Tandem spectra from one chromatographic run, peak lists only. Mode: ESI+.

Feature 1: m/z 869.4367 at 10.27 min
804.474 5; 597.477 4; 317.242 4; 316.235 7; 315.231 35; 294.943 6; 226.951 100; 158.968 43; 158.937 4

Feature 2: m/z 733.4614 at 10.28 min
597.481 8; 317.239 10; 316.230 19; 315.228 100; 315.148 5; 305.239 5; 293.250 5; 226.956 5

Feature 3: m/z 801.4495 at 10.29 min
801.447 4; 667.589 5; 667.544 7; 597.482 5; 371.130 4; 317.238 5; 317.139 11; 316.229 6; 315.227 26; 270.975 5; 227.960 8; 226.951 75; 226.895 4; 184.077 30; 160.974 5; 159.964 5; 158.965 100; 151.132 5

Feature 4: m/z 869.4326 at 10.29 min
804.473 7; 316.226 10; 315.227 34; 315.187 7; 294.937 6; 227.956 4; 226.951 100; 158.965 34

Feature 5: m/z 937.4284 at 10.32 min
315.229 9; 294.937 10; 270.979 7; 227.957 4; 226.950 100; 158.965 32

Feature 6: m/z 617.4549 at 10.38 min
615.495 6; 331.235 9; 250.116 7; 249.110 100; 247.097 4; 181.089 4; 158.966 4

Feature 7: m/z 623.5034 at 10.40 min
621.906 42; 621.828 20; 558.027 30; 557.990 22; 540.989 33; 539.999 100; 477.997 78; 455.972 38; 393.974 24; 393.942 20; 342.236 36; 341.238 83; 329.207 20; 272.939 23; 226.951 74; 218.926 25; 216.925 69; 158.970 51

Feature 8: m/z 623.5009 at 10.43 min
621.904 21; 621.864 31; 558.020 24; 540.996 16; 540.008 96; 478.003 18; 475.984 23; 455.996 19; 422.239 16; 415.981 19; 393.971 26; 373.950 18; 342.242 41; 341.236 100; 226.952 71; 218.926 23; 216.924 29; 158.969 40

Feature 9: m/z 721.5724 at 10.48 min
721.573 62; 719.566 14; 719.512 7; 666.481 7; 651.510 4; 542.484 14; 354.230 17; 353.227 100; 351.211 6; 226.952 5

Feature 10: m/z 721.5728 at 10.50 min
721.577 71; 719.551 14; 719.498 5; 666.480 9; 666.423 7; 542.484 14; 355.237 4; 354.234 26; 353.230 100; 353.164 6; 351.215 18; 244.983 4; 226.948 10; 135.004 6

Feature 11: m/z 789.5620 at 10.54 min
725.516 4; 723.550 6; 722.577 34; 721.571 46; 721.412 6; 720.568 6; 719.560 13; 719.534 12; 666.477 7; 542.475 6; 354.232 6; 353.230 33; 352.216 5; 351.214 12; 243.939 5; 226.950 8; 184.076 100; 158.964 6

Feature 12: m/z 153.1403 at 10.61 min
153.142 100; 126.110 3; 125.109 12; 111.094 7; 96.083 6

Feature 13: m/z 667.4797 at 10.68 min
600.505 5; 599.502 16; 327.236 4; 318.245 16; 317.240 100; 312.294 6; 311.282 32; 305.250 11; 226.955 7

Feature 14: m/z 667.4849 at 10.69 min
599.479 9; 318.242 18; 317.242 100; 311.290 9; 305.240 8

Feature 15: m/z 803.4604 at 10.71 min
801.683 7; 735.575 8; 721.555 7; 669.602 13; 669.570 13; 668.589 19; 525.226 8; 524.232 34; 510.243 9; 331.228 6; 318.239 10; 317.246 35; 317.136 13; 305.249 6; 270.971 6; 226.952 86; 184.076 28; 158.966 100

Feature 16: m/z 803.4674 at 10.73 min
735.553 7; 734.561 4; 677.508 4; 669.597 6; 668.582 20; 600.477 4; 599.491 6; 525.240 6; 524.239 15; 510.258 9; 362.936 5; 318.240 6; 317.248 14; 317.140 6; 226.952 100; 184.069 15; 158.965 89; 158.931 5

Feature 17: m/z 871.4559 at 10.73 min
869.682 13; 868.694 17; 806.507 6; 805.487 6; 805.445 5; 804.485 16; 599.504 8; 318.247 4; 317.244 25; 305.246 4; 294.939 11; 227.954 5; 226.953 100; 158.965 43

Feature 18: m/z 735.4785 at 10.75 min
733.587 6; 669.626 4; 668.606 11; 600.503 4; 599.514 18; 599.487 18; 319.249 8; 318.250 22; 317.244 100; 317.176 5; 305.239 9; 226.955 5; 226.929 5

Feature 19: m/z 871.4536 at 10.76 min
869.688 15; 868.686 26; 868.517 4; 806.476 5; 806.423 4; 805.490 9; 805.423 7; 804.495 19; 600.481 4; 599.508 15; 599.453 6; 318.242 5; 317.246 13; 317.176 6; 294.931 11; 227.952 7; 226.951 100; 158.967 42

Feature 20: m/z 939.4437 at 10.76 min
869.685 5; 868.678 9; 806.489 5; 805.486 5; 804.479 10; 804.397 5; 318.250 4; 317.245 10; 294.937 7; 227.956 6; 226.952 100; 158.967 31

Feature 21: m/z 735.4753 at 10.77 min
733.572 11; 669.610 7; 668.594 17; 600.502 22; 599.506 18; 599.471 12; 367.207 5; 353.230 18; 327.232 5; 318.251 31; 317.243 100; 317.127 5; 306.249 7; 305.241 8; 226.955 7; 158.968 5

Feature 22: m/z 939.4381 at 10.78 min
869.700 6; 868.680 11; 805.495 4; 804.465 9; 317.251 9; 294.938 6; 227.957 5; 226.952 100; 158.964 33

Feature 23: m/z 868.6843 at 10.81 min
868.677 40; 804.479 17; 804.418 11; 798.490 5; 735.601 4; 600.504 6; 599.502 9; 317.242 29; 305.224 5; 226.951 100; 158.964 44

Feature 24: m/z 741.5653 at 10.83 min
741.576 4; 684.493 8; 655.484 4; 654.471 6; 598.402 7; 597.415 27; 513.389 6; 513.362 6; 512.378 29; 511.370 100; 343.181 4; 329.176 4; 257.151 9; 200.954 4; 195.100 19

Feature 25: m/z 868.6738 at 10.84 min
868.685 55; 805.489 6; 804.483 25; 798.513 7; 736.561 7; 735.623 8; 735.564 8; 735.530 6; 599.497 16; 524.255 12; 362.932 7; 317.238 18; 305.245 8; 294.932 9; 226.951 100; 176.846 6; 158.965 34; 156.990 6

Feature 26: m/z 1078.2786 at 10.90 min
1078.269 22; 810.582 7; 805.495 10; 805.447 10; 804.479 20; 447.116 6; 430.898 8; 430.858 6; 430.066 6; 362.928 31; 355.078 6; 295.956 6; 294.936 13; 243.938 6; 228.964 6; 226.951 100; 223.065 6; 158.964 10

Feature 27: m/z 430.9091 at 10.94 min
429.329 8; 295.147 4; 294.930 4; 226.947 32; 158.964 100; 158.937 19; 156.990 8

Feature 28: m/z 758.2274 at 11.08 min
503.111 15; 430.084 12; 415.035 23; 360.027 24; 359.019 44; 356.072 23; 355.068 18; 301.065 13; 300.061 33; 299.059 100; 281.052 14; 240.098 16; 239.095 41; 226.950 11; 225.045 33; 184.076 20; 167.059 57; 149.046 13

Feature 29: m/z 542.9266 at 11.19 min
405.199 5; 271.979 7; 270.977 12; 269.116 5; 256.263 8; 217.075 6; 200.953 13; 158.964 7; 158.940 5; 135.006 100; 132.995 6

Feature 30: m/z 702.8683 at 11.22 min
465.221 4; 362.922 11; 333.201 7; 331.183 4; 319.229 6; 294.933 4; 226.953 100; 185.071 4; 184.074 87; 184.027 4; 158.965 26

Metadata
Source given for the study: animalia
Acquired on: maXis
Preparation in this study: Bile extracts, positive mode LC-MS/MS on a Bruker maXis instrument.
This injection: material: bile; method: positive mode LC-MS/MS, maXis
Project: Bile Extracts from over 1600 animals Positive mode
